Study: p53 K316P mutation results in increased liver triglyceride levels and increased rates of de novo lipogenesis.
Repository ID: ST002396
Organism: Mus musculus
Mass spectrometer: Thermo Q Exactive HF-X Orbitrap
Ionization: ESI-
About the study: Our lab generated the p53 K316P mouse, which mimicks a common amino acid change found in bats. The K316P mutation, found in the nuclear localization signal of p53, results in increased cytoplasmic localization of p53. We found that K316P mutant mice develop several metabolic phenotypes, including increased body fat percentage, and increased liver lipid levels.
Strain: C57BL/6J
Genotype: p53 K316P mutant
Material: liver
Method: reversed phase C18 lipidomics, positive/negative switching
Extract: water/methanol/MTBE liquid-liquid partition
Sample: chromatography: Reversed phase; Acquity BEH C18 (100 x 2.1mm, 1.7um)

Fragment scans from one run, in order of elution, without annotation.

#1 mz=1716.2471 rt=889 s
**strong** 146.4088 163.5558 175.0212 305.4552 374.9474 690.3993 694.4730 713.3782 1313.8052

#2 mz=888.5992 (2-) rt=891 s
**strong** 214.7013 227.2019 288.0046 390.1162 652.3953 898.5837 943.7526 1663.1317

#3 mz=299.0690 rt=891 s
**weak** 116.9947 117.0430 218.9867 228.9892 231.0060 232.9838 250.9909 253.2522
**strong** 213.0142 217.1857 257.0220 259.0011 278.9847 299.0693

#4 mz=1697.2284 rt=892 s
**strong** 140.5978 152.9817 186.5356 294.0913 466.2264 550.3426 797.4265 1662.1503

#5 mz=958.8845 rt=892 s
**strong** 68.0799 153.0545 201.1958 216.0411 306.0665 497.5022 785.3803

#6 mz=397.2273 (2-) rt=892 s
**weak** 58.5450 60.7898 73.3702 94.4605 124.8571 161.8571 173.6071 190.0679 339.1998 340.0221 355.7646 356.9803
**strong** 96.9590 216.0255 397.2266

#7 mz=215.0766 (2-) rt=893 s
**strong** 61.0034 62.8060 66.2293 84.7456 123.3421 125.8728 128.9947 166.9917 182.8565 194.9872 195.0042 202.7607

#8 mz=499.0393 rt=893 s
**strong** 213.0146 217.2457 453.0330

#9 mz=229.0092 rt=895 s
**strong** 229.0091

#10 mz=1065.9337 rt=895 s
**strong** 78.9578 168.0412 238.0348 243.2188 283.2643 508.7997 542.2114 761.3123 852.6073

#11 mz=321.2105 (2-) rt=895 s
**weak** 51.4704 57.1718 60.7300 78.9581 92.5787 94.1528 102.0336 103.3735 162.7205 172.8505 204.9883 215.3132 216.8606 216.8863 240.9885 254.9847 260.2347 280.9824 300.9910
**strong** 96.9590 321.2103

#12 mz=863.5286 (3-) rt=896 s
**strong** 215.6539 215.6791

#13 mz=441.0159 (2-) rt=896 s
**weak** 58.6959 61.0075 112.4403 120.5068 144.9639 316.3864 460.2801 467.8270
**strong** 96.9588 441.0156

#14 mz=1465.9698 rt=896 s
**strong** 115.9825 297.1512 356.0108 542.4474 709.8625

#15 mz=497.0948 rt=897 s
**weak** 71.9412 195.0232 231.0244 257.0056 329.2547 456.9886
**strong** 61.0042 213.0139 497.0962

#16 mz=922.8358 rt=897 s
**strong** 118.9807 167.0301 170.2181 171.0848 302.2301 317.6588 387.8966 402.9566 419.4888

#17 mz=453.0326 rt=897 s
**weak** 60.9712 116.8947 153.8453 239.0111 354.1735
**strong** 61.0107 143.0103 213.0138 453.0348

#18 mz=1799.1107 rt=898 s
**strong** 145.7466 203.5791 216.6276 221.5990 283.3412 629.0067 695.4203

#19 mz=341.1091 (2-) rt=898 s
**weak** 60.7453 71.0909 72.0485 131.0338 149.5298 161.0445 163.1646 205.5498 216.9874 251.4995 251.5408 252.9873 254.9857 280.9841 290.9861
**strong** 59.0127 71.0127 89.0233 101.0231 113.0233 119.0337 179.0549 216.6293 300.9915 320.9945 341.1085

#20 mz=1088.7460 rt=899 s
**strong** 101.0712 143.1179 144.1016 155.0818 186.1242 197.1283 218.9302 256.2043 264.8207 282.1846 352.8716 486.7910 521.8300 893.6190 1029.3676 1088.7523

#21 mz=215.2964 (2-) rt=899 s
**strong** 59.0130 60.7080 70.2046 96.9590 116.9949 125.8725 128.9942 153.1276 157.8624 166.9915 194.9872 195.0055 197.1173 217.3126 222.8208

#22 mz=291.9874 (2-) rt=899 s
**weak** 60.7011 68.7080 125.6159 133.7928 200.5217 217.4374 254.3452
**strong** 228.0251 291.9870

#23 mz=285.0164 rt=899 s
**strong** 67.9909 178.9918 213.0135 216.9888 244.9832 257.0216 264.9865 267.1964

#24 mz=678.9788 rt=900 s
**weak** 221.1206 235.7477 613.3065
**strong** 166.9919 314.9867 678.9787

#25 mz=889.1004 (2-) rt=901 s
**strong** 196.5343 227.2014 228.2054 241.4572 248.7053 302.2350 552.1559 637.8896 652.3896 652.8878 774.4902 889.0878 898.5677 1071.8551

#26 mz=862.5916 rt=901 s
**strong** 61.0010 61.0041 165.9599 185.7772 213.0145 420.7260

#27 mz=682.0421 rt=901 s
**strong** 60.9986 143.0107 170.8995 213.0127 302.2341 355.0830 385.1519 386.0274 453.0340 682.0408

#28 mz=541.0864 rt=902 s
**weak** 61.0071 231.0246 257.0043 323.3828 437.1829 466.2418
**strong** 195.0234 213.0143 497.0963

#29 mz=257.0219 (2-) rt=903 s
**weak** 60.6497 81.3907 99.7509 136.7258 190.9924 194.3891 222.4197
**strong** 213.0144 216.9898 218.9316 221.8420 228.9886 236.9957

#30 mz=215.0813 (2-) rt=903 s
**weak** 62.6683 128.0938 182.8598
**strong** 61.0081 61.0111 90.3493 96.9590 116.9947 125.8723 128.9954 166.9919 175.0012 194.9869 195.0069 197.1191

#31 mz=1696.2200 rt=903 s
**strong** 135.5944 139.0385 341.2784 470.4770 596.0535 712.9969

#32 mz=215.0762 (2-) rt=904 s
**weak** 52.8182 96.9588
**strong** 53.6570 61.0067 74.3321 111.3388 113.6859 113.7942 116.9948 125.8723 128.9948 153.1281 157.8630 161.8540 166.9924 182.8597 194.9876 195.0065

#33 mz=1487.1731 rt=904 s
**strong** 111.1101 121.1631 185.8985 216.0350 302.2313 383.2065 673.0017 1228.4685

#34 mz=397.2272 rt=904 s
**weak** 59.9468 261.7788 290.9872 312.1702 328.9877 376.9894
**strong** 61.0076 96.9590 339.1978 397.2263

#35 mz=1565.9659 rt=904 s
**strong** 280.4096 711.1264 725.2239 860.1724

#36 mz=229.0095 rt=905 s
**strong** 229.0094

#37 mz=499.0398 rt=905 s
**strong** 213.0137 217.1994 453.0344

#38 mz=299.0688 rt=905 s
**weak** 112.9850 118.9923 174.7968 204.9893 232.9831 253.2531 258.9999 282.8562
**strong** 213.0146 217.2267 238.9944 257.0221 278.9849 299.0698

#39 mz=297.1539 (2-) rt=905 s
**weak** 60.7108 78.2726 87.2381 88.0105 92.9269 140.9917 217.2263 228.9882 248.9954 256.0266 256.8350 256.9845 276.9906 279.2321
**strong** 183.0120 297.1532

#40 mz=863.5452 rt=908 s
**strong** 183.1693 186.8374 213.0139 482.2650

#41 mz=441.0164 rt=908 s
**weak** 50.0464 96.9585 291.2528 302.1870 403.0294 420.9908
**strong** 441.0164

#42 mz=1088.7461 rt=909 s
**strong** 101.0710 143.1187 144.1018 155.0819 182.0600 183.1125 186.1241 197.1278 256.2041 373.1367 418.5022 473.3031 612.5638 891.3756 893.6234 936.4070 1088.7363

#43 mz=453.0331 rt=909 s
**weak** 112.9846 448.9049
**strong** 61.0019 143.0108 213.0141 453.0332

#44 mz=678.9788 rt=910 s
**weak** 344.0305 517.8226
**strong** 166.9918 314.9867

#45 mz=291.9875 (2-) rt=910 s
**weak** 53.1912 53.4511 57.3863 60.7064 61.4255 64.9434 73.7523 77.9643 92.0125 100.3853 113.7812 122.5458 154.5186 169.5844 217.3134
**strong** 228.0249 291.9871

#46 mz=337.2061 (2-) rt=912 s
**weak** 50.9987 60.6766 61.0033 116.9946 134.5213 139.0701 143.3952 266.9875 268.9864 276.9902 288.9878 296.9951 329.8740
**strong** 96.9591 316.9813 337.2064

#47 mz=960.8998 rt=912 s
**strong** 117.0573 178.8306 202.2019 283.2652 288.2285 302.1911

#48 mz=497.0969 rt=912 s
**weak** 137.8527 166.1410 171.9832 195.0212 250.7591 257.0061
**strong** 213.0142 497.0962

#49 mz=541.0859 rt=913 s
**weak** 61.0088 111.9428 138.8542 144.9641 146.8704 195.0239 231.0250 257.0035 327.0234 520.1148
**strong** 213.0139 497.0953

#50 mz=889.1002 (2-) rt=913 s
**weak** 156.9186 199.1703 268.0612 293.0541 554.6561 560.5059 604.9506 678.2691 698.4140 709.3723 779.3014 836.2695 876.9465 960.3267 1474.9639
**strong** 227.2015 228.2048 302.2381 652.3877 652.8936 774.4985 774.9866 889.0899 898.5783

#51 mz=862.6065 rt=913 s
**strong** 60.9979 61.0012 67.9498 193.0547 213.0144 302.1923 621.4819 773.4371
